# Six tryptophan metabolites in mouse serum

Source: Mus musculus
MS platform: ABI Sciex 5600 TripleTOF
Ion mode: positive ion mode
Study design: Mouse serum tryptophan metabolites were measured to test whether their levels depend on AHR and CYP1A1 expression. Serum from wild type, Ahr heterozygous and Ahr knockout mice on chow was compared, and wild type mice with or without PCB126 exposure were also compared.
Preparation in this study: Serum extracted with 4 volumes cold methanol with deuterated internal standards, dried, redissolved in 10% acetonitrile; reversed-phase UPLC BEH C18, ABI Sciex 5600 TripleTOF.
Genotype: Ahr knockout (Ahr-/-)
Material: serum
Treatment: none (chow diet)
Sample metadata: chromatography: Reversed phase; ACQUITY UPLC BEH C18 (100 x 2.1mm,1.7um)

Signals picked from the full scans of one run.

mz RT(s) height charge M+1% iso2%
110.0082 55 3.0e3 - - -
147.1126 55 2.0e3 - - -
130.0860 55 1.7e3 - - -
140.0680 62 1.1e4 - - -
156.0422 62 4.2e3 - - -
203.0523 65 1.6e5 - - -
383.1161 65 3.7e4 1 13 -
118.0857 65 2.6e4 - - -
205.0564 65 3.0e3 - - -
191.0402 65 2.8e3 - - -
175.1187 65 2.1e3 - - -
257.1473 67 1.2e4 - - -
144.1016 67 6.2e3 - - -
116.0703 67 2.3e3 - - -
427.0942 67 1.9e3 - - -
217.0681 75 4.6e3 - - -
79.0207 78 3.6e4 1 6 10
63.9974 78 7.0e3 - - -
236.9981 78 1.5e3 - - -
72.0804 86 3.6e3 1 9 -
169.0352 91 4.2e3 1 13 -
204.1230 93 4.7e4 1 11 2
233.9817 93 2.1e3 - - -
158.1172 93 1.9e3 - - -
137.0454 96 6.3e3 1 9 -
133.0313 99 9.4e3 - - -
335.9769 99 5.3e3 - - -
153.0405 101 2.0e4 - - -
150.0580 101 1.8e4 1 7 -
215.0163 101 1.3e4 1 6 -
262.1289 101 1.3e4 - - -
437.9734 101 6.7e3 - - -
278.5735 101 3.1e3 2 27 -
302.1214 101 1.9e3 - - -
304.1506 101 1.7e3 - - -
613.1593 104 1.7e5 1 36 -
307.5852 104 1.1e5 - - -
307.0840 104 1.0e5 - - -
182.0813 104 8.3e4 - - -
165.0546 104 4.0e4 - - -
136.0755 104 3.2e4 - - -
123.0438 104 9.4e3 - - -
484.1172 104 7.8e3 - - -
130.0494 104 5.1e3 - - -
308.5849 104 4.2e3 - - -
248.1498 106 1.3e4 1 12 -
229.1550 106 2.0e3 - - -
203.0525 109 1.7e3 - - -
137.0453 114 1.6e4 - - -
152.0562 114 2.3e3 - - -
86.0960 119 2.0e4 1 6 -
154.0834 119 1.7e3 - - -
262.0136 122 3.2e3 - - -
263.0209 122 1.8e3 - - -
177.1020 127 4.7e3 - - -
132.1016 130 4.3e4 - - -
160.0753 130 3.0e4 1 20 -
294.1546 132 9.0e3 1 13 4
276.1444 132 4.0e3 1 19 2
218.1385 137 2.0e4 1 12 -
173.0786 179 5.0e3 - - -
149.0593 189 3.3e3 - - -
240.1020 189 2.9e3 - - -
328.1384 194 1.2e4 1 16 -
231.0837 212 3.4e3 - - -
217.1042 215 9.4e3 - - -
232.1538 223 5.4e4 1 13 -
205.0969 231 1.5e5 - - -
130.0642 231 1.8e3 - - -
261.1325 249 1.3e4 - - -
275.1101 249 3.6e3 - - -
284.2068 249 2.4e3 - - -
239.1487 249 1.6e3 - - -
227.0888 262 3.1e4 - - -
169.0856 262 8.8e3 1 3 -
231.1202 262 6.7e3 - - -
151.0750 262 5.9e3 - - -
123.0799 262 4.9e3 - - -
245.0993 262 2.1e3 - - -
258.0178 262 1.5e3 - - -
213.0732 269 2.8e3 - - -
173.0811 269 1.4e3 - - -
305.1575 282 1.4e4 - - -
332.0743 285 1.7e3 - - -
246.1697 295 6.5e3 - - -
275.1460 298 1.0e4 1 16 -
289.1254 301 3.1e3 1 16 -
653.9655 306 2.3e3 - - -
889.3195 311 1.4e3 - - -
245.1354 316 2.6e3 1 11 -
209.0782 316 1.5e3 1 11 -
227.0887 324 9.9e3 1 14 -
187.0956 324 5.1e3 - - -
319.1724 329 9.9e3 - - -
333.1521 332 3.5e3 - - -
393.2096 334 6.2e3 - - -
227.0887 334 3.6e3 - - -
187.0960 334 1.8e3 - - -
194.0806 337 2.1e3 - - -
209.0784 342 1.4e4 - - -
271.1146 342 2.2e3 - - -
123.0800 342 2.0e3 1 15 -
289.1622 345 4.8e3 1 12 -
285.1309 350 7.2e3 - - -
227.1275 350 2.7e3 - - -
821.3689 352 1.2e5 - - -
820.8669 352 7.3e4 - - -
547.5807 352 2.4e4 - - -
363.1994 352 5.4e3 - - -
565.2178 352 5.2e3 - - -
843.3513 352 2.7e3 - - -
377.1785 358 1.8e3 - - -
253.1046 363 2.5e3 - - -
197.0781 368 2.0e3 - - -
283.1156 368 1.5e3 1 17 -
333.1880 370 5.1e3 1 14 -
407.2250 373 1.0e4 - - -
241.1049 381 1.1e4 - - -
201.1121 381 6.6e3 - - -
260.1857 386 1.2e4 - - -
206.0809 389 3.0e3 - - -
377.2147 391 4.8e3 1 17 -
241.1049 402 1.7e4 - - -
495.2775 407 3.0e3 - - -
421.2404 412 4.2e3 1 20 -
223.0939 412 1.8e3 - - -
347.2034 417 1.5e3 1 20 -
109.1006 420 2.2e3 - - -
167.1039 420 1.5e3 - - -
267.1199 422 1.8e3 - - -
539.3036 425 2.1e3 - - -
465.2661 430 3.3e3 1 25 -
391.2301 438 1.7e3 1 24 -
211.0939 440 3.9e4 - - -
171.1012 440 3.2e4 - - -
125.0957 440 1.8e4 - - -
283.0503 440 4.1e3 - - -
153.0907 440 3.0e3 - - -
321.1309 440 1.5e3 - - -
509.2914 446 3.0e3 1 25 -
311.1469 446 1.7e3 - - -
267.1204 446 1.6e3 - - -
195.0989 448 2.4e3 - - -
255.1203 453 3.6e4 1 12 -
215.1277 453 1.4e4 - - -
185.1144 453 6.7e3 - - -
233.1382 453 4.9e3 - - -
327.0760 453 2.8e3 - - -
435.2546 453 2.2e3 1 20 -
277.1020 453 1.6e3 - - -
299.1457 453 1.6e3 - - -
313.1620 459 8.9e3 1 15 -
273.1697 459 5.6e3 - - -
977.9922 464 6.5e3 - - -
195.0988 466 1.6e3 - - -
479.2821 469 1.8e3 1 27 -
271.1539 487 1.9e3 - - -
523.3081 487 1.7e3 1 37 -
614.8375 492 2.9e3 2 72 -
237.1096 492 1.6e3 - - -
341.0913 513 2.5e3 - - -
185.1166 513 2.2e3 - - -
611.3589 513 1.4e3 - - -
269.1359 516 2.1e5 1 18 2
229.1434 516 2.0e5 1 17 1
546.2110 516 2.5e4 1 44 13
537.2629 516 2.4e4 1 26 -
247.1541 516 1.9e4 1 15 -
531.2464 516 7.6e3 1 33 -
171.1014 516 6.9e3 - - -
515.2782 516 6.2e3 - - -
549.2192 516 6.0e3 1 36 32
291.1171 516 5.5e3 1 11 -
559.2451 516 4.3e3 1 23 -
125.0954 516 4.0e3 - - -
211.1325 516 2.3e3 - - -
301.0714 516 2.2e3 - - -
544.2157 516 1.8e3 - - -
612.3592 516 1.5e3 - - -
836.3162 516 1.5e3 - - -
303.0727 516 1.5e3 - - -
273.9015 516 1.5e3 - - -
285.1047 518 2.6e3 - - -
300.0658 523 6.5e3 - - -
313.1620 526 2.4e3 - - -
407.2788 544 2.1e3 - - -
389.2682 544 1.7e3 - - -
54.0084 557 7.0e3 - - -
480.2771 562 2.4e4 - - -
481.2803 562 1.9e4 - - -
462.2660 562 3.5e3 1 32 12
295.1513 562 2.8e3 - - -
498.2875 565 9.4e3 1 33 10
538.2795 565 9.1e3 1 27 12
516.2980 565 6.7e3 1 32 11
560.2606 565 2.0e3 1 34 13
482.2776 565 1.8e3 1 22 -
407.2782 565 1.7e3 1 29 -
223.0940 572 2.8e3 - - -
243.1593 575 1.5e4 1 13 -
369.1520 575 2.1e3 - - -
283.1518 578 6.2e4 1 12 -
261.1700 578 1.1e4 - - -
306.2278 578 2.3e3 - - -
314.0814 578 1.7e3 - - -
305.1339 578 1.5e3 - - -
496.2724 583 2.8e3 - - -
536.2639 583 1.9e3 1 39 -
373.2733 583 1.6e3 1 28 -
327.1779 585 1.8e4 1 17 -
514.2832 585 5.7e3 1 30 -
153.1271 588 1.5e3 - - -
287.1852 593 5.9e3 - - -
407.2787 593 1.7e3 - - -
225.1099 596 5.1e3 - - -
359.2582 596 5.0e3 - - -
185.1164 596 2.1e3 - - -
373.2740 598 3.1e3 - - -
213.1097 601 7.8e3 1 9 -
233.1145 606 2.5e3 - - -
211.1328 606 2.2e3 1 15 -
377.2679 609 4.2e4 - - -
359.2577 609 2.5e4 1 19 -
417.2606 609 1.3e4 - - -
341.2473 609 6.4e3 - - -
972.1426 609 1.6e3 - - -
930.3689 611 6.0e3 - - -
930.4677 611 5.0e3 - - -
930.1678 611 3.3e3 2 65 -
845.8822 611 3.2e3 - - -
845.7908 611 3.1e3 - - -
930.0666 611 2.8e3 2 143 -
929.9694 611 2.1e3 1 25 -
845.6072 611 2.0e3 - - -
355.2628 614 2.6e3 - - -
327.1775 614 1.5e3 - - -
266.1725 619 2.8e3 - - -
226.1801 619 2.0e3 - - -
361.1889 622 1.5e3 - - -
311.1467 624 1.7e4 - - -
373.2738 624 6.1e3 1 29 -
355.2628 624 5.3e3 1 26 -
391.2829 624 1.9e3 1 33 -
970.3636 627 2.7e4 - - -
970.4749 627 2.4e4 - - -
970.6979 627 1.8e4 - - -
970.2528 627 1.7e4 3 121 -
970.8081 627 1.5e4 - - -
971.0334 627 6.4e3 1 5 48
970.0300 627 5.9e3 - - -
970.1413 627 5.3e3 1 67 -
873.5299 627 4.6e3 - - -
988.3691 627 3.8e3 - - -
873.4270 627 3.6e3 - - -
988.4833 627 3.6e3 - - -
972.8027 627 3.6e3 - - -
873.6294 627 3.4e3 - - -
988.7045 627 2.8e3 - - -
972.6977 627 2.5e3 3 125 -
988.2587 627 2.3e3 3 153 -
969.9225 627 2.2e3 - - -
976.2445 627 2.0e3 - - -
988.8163 627 1.9e3 - - -
973.1383 627 1.8e3 - - -
972.5879 627 1.6e3 3 186 -
873.2274 627 1.6e3 2 167 -
976.1354 627 1.5e3 3 115 -
976.5764 627 1.5e3 1 37 -
407.2786 629 3.3e4 - - -
447.2709 629 1.8e4 - - -
389.2677 629 8.4e3 1 22 -
371.2579 629 3.5e3 1 25 -
383.1671 632 2.4e3 1 21 -
319.1601 632 2.3e3 - - -
427.1931 635 2.3e3 - - -
968.5826 637 1.0e4 - - -
968.4711 637 8.4e3 3 102 -
968.3613 637 7.6e3 3 139 -
968.9146 637 5.9e3 - - -
968.2483 637 3.1e3 - - -
297.1662 642 2.6e5 - - -
298.1706 642 1.4e5 1 4 -
257.1737 642 9.2e4 1 19 2
275.1843 642 9.0e4 1 16 -
328.0954 642 7.0e3 1 27 -
320.2423 642 5.6e3 - - -
171.1006 642 5.2e3 - - -
313.1383 642 2.5e3 - - -
369.1219 642 2.4e3 - - -
302.1744 642 1.4e3 - - -
489.3199 645 3.6e3 - - -
464.2813 645 2.3e3 1 41 -
369.3510 645 1.7e3 - - -
441.2079 655 2.4e3 - - -
462.2663 658 1.8e4 1 28 14
480.2763 658 1.2e4 1 29 11
538.2795 658 9.1e3 1 37 9
389.2680 658 2.4e3 - - -
569.2088 658 1.8e3 1 53 -
498.2876 661 1.0e4 1 35 11
516.2972 661 8.9e3 1 27 12
560.2619 661 4.6e3 1 32 12
373.2732 663 3.7e5 1 26 3
355.2628 663 1.7e5 1 24 3
431.2766 663 7.2e4 1 26 4
391.2840 663 4.5e4 1 25 4
397.1825 663 1.1e4 1 21 5
337.2522 663 7.5e3 1 25 -
840.5679 663 6.4e3 - - -
837.0564 663 6.4e3 - - -
639.8951 663 3.3e3 2 99 -
632.9116 663 3.1e3 - - -
429.2597 663 2.7e3 1 27 -
549.2363 663 2.4e3 1 20 -
457.7691 663 2.0e3 - - -
978.5054 663 2.0e3 - - -
343.2625 663 1.8e3 - - -
828.5584 663 1.6e3 - - -
870.4899 663 1.6e3 - - -
244.6375 663 1.6e3 - - -
372.0932 663 1.5e3 - - -
407.2788 663 1.5e3 1 33 -
319.2421 663 1.4e3 - - -
806.5661 666 1.7e3 - - -
467.1528 668 4.8e3 - - -
466.3165 671 3.7e3 - - -
373.2731 673 1.8e5 1 27 -
355.2630 673 5.1e4 1 24 -
818.5824 673 4.5e4 - - -
431.2765 673 2.6e4 - - -
239.1253 676 1.3e4 - - -
199.1324 676 5.0e3 - - -
503.2320 676 1.8e3 - - -
369.1868 681 4.3e3 - - -
359.2565 681 3.4e3 - - -
341.2468 681 2.7e3 - - -
353.2472 686 1.2e5 1 24 -
389.2683 686 1.1e5 1 27 -
371.2581 686 7.2e4 1 25 -
355.2627 686 6.8e4 1 24 -
429.2607 686 5.6e4 1 27 -
335.2365 686 1.3e4 1 26 -
424.3055 686 1.0e4 - - -
868.4736 686 8.1e3 - - -
343.2627 686 5.1e3 - - -
817.5798 689 3.4e5 1 46 -
391.2840 689 3.1e5 - - -
392.2876 689 2.0e5 1 4 -
373.2736 689 1.9e5 1 28 3
431.2766 689 1.0e5 1 26 -
393.2894 689 1.1e4 - - -
337.2524 689 5.2e3 - - -
441.2096 689 2.6e3 1 31 -
549.2358 689 2.0e3 - - -
407.2788 692 2.7e4 1 26 -
397.1814 692 1.2e4 - - -
455.3155 692 9.0e3 1 34 -
473.3253 692 7.8e3 1 30 -
437.3040 692 3.6e3 - - -
339.1779 692 2.2e3 - - -
383.2018 692 1.8e3 - - -
237.1484 694 8.2e3 - - -
277.1414 694 7.1e3 - - -
255.1589 694 1.4e3 - - -
250.1778 697 5.7e3 1 13 -
228.1955 697 3.9e3 1 17 -
311.1832 702 4.9e4 1 15 -
271.1906 702 1.3e4 1 15 -
289.2014 702 1.2e4 - - -
411.1991 702 5.2e3 1 22 -
407.2793 705 1.8e4 1 25 -
429.2609 705 1.2e4 1 28 -
389.2682 705 1.0e4 1 24 -
229.1440 705 1.9e3 - - -
475.3405 715 3.9e3 1 30 -
439.3193 715 2.7e3 1 29 -
271.1900 715 1.4e3 - - -
411.1990 718 4.6e4 - - -
457.3304 718 1.2e4 1 28 -
483.2559 718 4.0e3 1 31 -
257.1740 718 3.4e3 - - -
374.2763 718 2.3e3 - - -
342.2638 718 1.9e3 - - -
443.2639 720 1.6e3 - - -
389.2673 723 1.2e5 1 25 -
407.2785 723 7.6e4 - - -
429.2606 723 2.5e4 1 21 -
274.2735 723 1.6e4 - - -
353.2469 723 7.6e3 1 26 -
547.2207 723 1.7e3 - - -
512.3340 725 4.5e3 1 28 -
534.3147 725 3.1e3 - - -
383.2032 725 2.4e3 - - -
371.2577 730 1.6e4 1 24 -
424.3047 730 2.3e3 - - -
633.2530 733 6.5e3 - - -
473.3243 733 4.1e3 1 38 -
309.1302 733 3.4e3 - - -
455.2237 733 2.6e3 - - -
386.2894 733 2.2e3 - - -
